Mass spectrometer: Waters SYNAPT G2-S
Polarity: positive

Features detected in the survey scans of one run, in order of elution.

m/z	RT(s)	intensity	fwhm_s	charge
217.158	298	5.1e2	25	-
279.865	298	2.3e2	40	-
135.081	301	1.5e3	16	-
159.957	301	1.1e3	189	-
194.118	301	8.6e2	51	-
281.173	301	7.2e2	36	-
114.971	301	7.0e2	169	-
171.149	301	6.4e2	177	-
131.950	301	5.4e2	174	-
120.081	301	5.0e2	24	-
172.072	301	3.7e2	21	-
187.147	301	3.4e2	36	-
425.139	301	3.1e2	36	-
452.190	306	1.9e3	36	-
247.132	306	1.7e3	16	-
289.102	306	1.5e3	24	-
191.106	306	1.5e3	16	-
141.959	306	1.2e3	240	-
151.922	306	1.2e3	165	-
263.127	306	8.3e2	20	-
161.059	306	5.8e2	23	-
327.170	306	5.2e2	36	-
469.167	306	4.8e2	56	-
471.182	306	2.9e2	28	-
254.113	306	2.2e2	36	-
149.907	306	2.0e2	51	-
181.085	309	2.3e3	28	-
167.917	309	8.7e2	112	-
245.165	309	5.3e2	23	-
357.841	309	4.3e2	31	-
190.933	314	2.3e3	156	-
345.178	314	1.9e3	31	1
117.935	314	9.9e2	104	-
112.956	314	9.2e2	213	-
467.187	314	6.9e2	24	-
209.939	314	6.8e2	48	-
131.050	314	5.7e2	28	-
143.959	314	2.4e2	31	-
275.124	314	2.4e2	23	-
268.910	317	1.7e3	141	-
168.102	317	1.0e3	31	-
158.961	317	9.5e2	134	-
130.966	317	7.8e2	189	-
270.907	317	2.1e2	33	-
223.907	321	8.0e2	177	-
192.948	321	6.6e2	164	-
209.927	321	6.2e2	40	-
237.934	321	6.0e2	64	-
220.112	321	4.0e2	51	-
286.921	321	3.1e2	40	-
220.934	321	2.9e2	36	-
307.859	321	2.9e2	28	-
101.965	321	2.2e2	48	-
177.901	321	1.8e2	20	-
407.165	325	2.3e3	16	-
218.928	325	1.3e3	157	-
399.161	325	1.2e3	36	-
217.160	325	1.1e3	13	-
245.077	325	6.4e2	48	-
207.110	325	4.6e2	81	-
476.249	325	3.5e2	36	-
121.029	325	2.6e2	20	-
223.094	329	2.3e3	28	-
359.166	329	1.7e3	12	-
142.966	329	1.1e3	57	-
331.207	329	5.9e2	21	-
214.918	329	5.6e2	92	-
239.059	329	5.0e2	35	-
179.064	329	4.1e2	43	-
116.951	329	2.9e2	28	-
193.917	334	4.3e2	105	-
325.055	334	3.9e2	23	-
169.102	334	3.3e2	41	-
431.187	337	1.9e3	48	-
567.295	337	6.6e2	32	-
341.120	342	1.7e3	50	-
407.130	342	1.4e3	45	-
410.149	342	5.8e2	20	-
345.188	345	2.3e3	17	-
589.309	345	1.9e3	12	-
195.137	345	1.9e3	17	-
114.972	345	5.4e2	25	-
276.160	349	2.2e3	36	-
125.096	349	1.8e3	28	-
452.190	349	1.3e3	20	-
314.143	349	7.3e2	20	-
130.050	354	1.5e3	20	-
373.146	354	1.5e3	12	-
412.164	354	1.3e3	61	-
409.183	354	8.8e2	24	-
217.105	354	7.1e2	93	-
414.269	354	6.5e2	49	-
499.212	357	1.2e3	41	-
236.168	357	1.1e3	29	-
361.146	357	7.3e2	25	-
104.071	357	4.6e2	20	-
205.122	362	2.3e3	54	-
245.117	362	2.1e3	17	-
467.187	362	1.8e3	41	-
217.122	362	1.7e3	66	-
173.096	362	1.6e3	42	-
281.136	362	1.5e3	41	-
175.075	362	1.1e3	25	-
421.146	362	9.9e2	37	-
221.116	362	6.9e2	37	-
367.173	362	6.2e2	32	-
385.146	366	2.2e3	29	-
168.102	366	2.0e3	24	-
235.169	366	2.0e3	61	-
217.159	366	1.8e3	53	-
373.182	366	9.0e2	36	-
223.133	366	7.3e2	24	-
415.156	366	6.3e2	45	-
337.162	366	6.2e2	32	-
107.086	370	1.9e3	79	-
118.065	370	1.8e3	86	-
165.070	370	1.8e3	42	-
183.117	370	1.5e3	66	-
481.165	370	1.5e3	32	-
155.085	370	1.4e3	46	-
121.065	370	1.4e3	42	-
169.102	370	1.1e3	24	-
379.175	370	9.9e2	20	-
179.143	370	8.9e2	20	-
433.143	370	6.9e2	45	-
233.154	374	2.3e3	24	-
135.080	374	1.3e3	75	-
243.138	374	9.8e2	53	-
415.188	378	2.2e3	20	-
181.086	378	2.2e3	21	-
447.162	378	2.1e3	29	-
399.199	378	2.0e3	21	-
303.157	378	1.5e3	33	-
152.062	378	1.2e3	53	-
153.070	378	1.2e3	37	-
433.183	378	1.0e3	37	-
293.171	378	9.5e2	78	-
273.147	378	8.3e2	29	-
171.117	382	1.8e3	42	-
321.167	382	1.8e3	66	-
281.172	382	1.8e3	41	-
141.069	382	1.8e3	66	-
157.101	382	1.6e3	58	-
185.132	382	1.6e3	98	-
129.069	382	1.5e3	46	-
191.143	382	1.4e3	49	-
197.132	382	1.3e3	29	-
323.146	382	9.8e2	37	-
395.239	382	9.3e2	74	-
551.279	386	1.2e3	29	-
189.127	386	1.2e3	66	-
249.184	386	1.1e3	83	-
509.234	386	1.0e3	74	-
331.188	386	1.0e3	70	-
351.215	386	7.8e2	54	-
207.138	386	7.6e2	66	-
229.158	391	2.3e3	25	-
231.137	391	2.1e3	37	-
509.271	391	2.1e3	13	-
175.112	391	2.0e3	54	-
147.080	391	1.8e3	46	-
451.156	391	1.8e3	33	-
393.224	391	1.6e3	29	-
163.112	391	1.6e3	66	-
126.972	391	1.5e3	190	-
273.185	391	1.5e3	46	-
275.200	391	1.5e3	46	-
363.178	391	1.4e3	37	-
241.195	391	1.4e3	41	-
187.148	394	2.1e3	41	-
427.193	394	1.6e3	41	-
149.132	394	1.6e3	90	-
177.091	394	1.5e3	46	-
319.152	394	1.5e3	54	-
227.143	394	1.2e3	61	-
305.173	394	1.0e3	49	-
251.163	394	1.0e3	37	-
109.101	399	1.7e3	75	-
275.162	399	1.4e3	37	-
177.127	399	1.2e3	90	-
371.257	399	1.1e3	29	-
333.205	399	9.8e2	54	-
460.221	403	1.7e3	29	-
339.177	403	1.6e3	70	-
261.184	403	1.4e3	51	-
391.208	403	1.1e3	58	-
181.103	403	1.1e3	63	-
353.229	403	8.3e2	54	-
289.179	406	1.9e3	20	-
307.189	406	1.3e3	37	-
193.122	406	1.3e3	95	-
291.157	406	1.2e3	66	-
165.127	406	9.8e2	45	-
203.106	411	1.5e3	29	-
539.280	411	1.1e3	29	-
467.224	411	1.0e3	41	-
425.213	411	1.0e3	37	-
379.208	411	1.0e3	17	-
315.194	411	8.8e2	37	-
375.212	411	7.2e2	37	-
